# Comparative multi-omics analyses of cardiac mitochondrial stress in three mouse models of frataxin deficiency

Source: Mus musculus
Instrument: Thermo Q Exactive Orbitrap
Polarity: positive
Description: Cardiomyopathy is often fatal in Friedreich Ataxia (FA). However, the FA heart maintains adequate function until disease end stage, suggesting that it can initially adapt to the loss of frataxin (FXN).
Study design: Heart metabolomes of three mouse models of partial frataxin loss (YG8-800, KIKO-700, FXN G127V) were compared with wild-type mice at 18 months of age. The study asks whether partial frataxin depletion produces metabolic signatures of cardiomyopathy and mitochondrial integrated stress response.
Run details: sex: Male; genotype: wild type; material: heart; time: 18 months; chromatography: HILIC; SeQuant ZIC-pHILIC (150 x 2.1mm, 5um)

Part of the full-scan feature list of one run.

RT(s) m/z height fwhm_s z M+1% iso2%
7 181.014 1.7e5 57 - - -
31 83.062 8.0e4 5 - - -
32 277.922 3.2e4 96 - - -
35 104.992 2.2e5 20 - - -
35 186.995 1.6e5 20 - - -
35 268.998 1.6e5 18 - - -
35 128.953 5.9e4 36 - - -
35 173.078 3.5e4 38 - - -
36 160.133 4.9e4 24 - - -
36 152.022 4.2e4 18 - - -
48 114.071 3.8e4 28 - - -
56 140.071 3.7e4 43 - - -
59 114.062 5.3e4 154 - - -
70 114.063 4.5e4 16 - - -
85 114.063 3.5e4 21 - - -
86 122.547 4.4e4 8 - - -
86 299.183 3.3e4 21 - - -
89 140.071 3.2e4 32 - - -
91 281.971 5.8e4 92 - - -
98 83.062 7.3e4 5 - - -
101 165.925 4.3e4 70 - - -
102 366.949 4.0e4 75 - - -
105 250.903 3.2e4 75 - - -
107 708.512 2.6e5 6 1 49 11
107 721.507 7.7e4 8 1 63 -
109 680.480 3.3e5 8 1 51 11
109 628.195 3.3e5 10 1 58 45
109 702.213 2.4e5 9 1 63 46
109 663.453 2.4e5 8 - - -
109 964.714 2.0e5 8 1 48 21
109 776.232 1.5e5 9 1 78 51
109 637.305 1.3e5 10 1 46 -
109 850.251 1.0e5 9 1 75 60
109 582.207 7.9e4 9 1 45 -
109 445.120 6.9e4 11 - - -
109 925.270 6.8e4 8 1 70 -
109 420.332 6.5e4 102 - - -
109 656.226 5.4e4 8 1 66 -
109 730.245 4.1e4 5 - - -
109 114.063 3.7e4 36 - - -
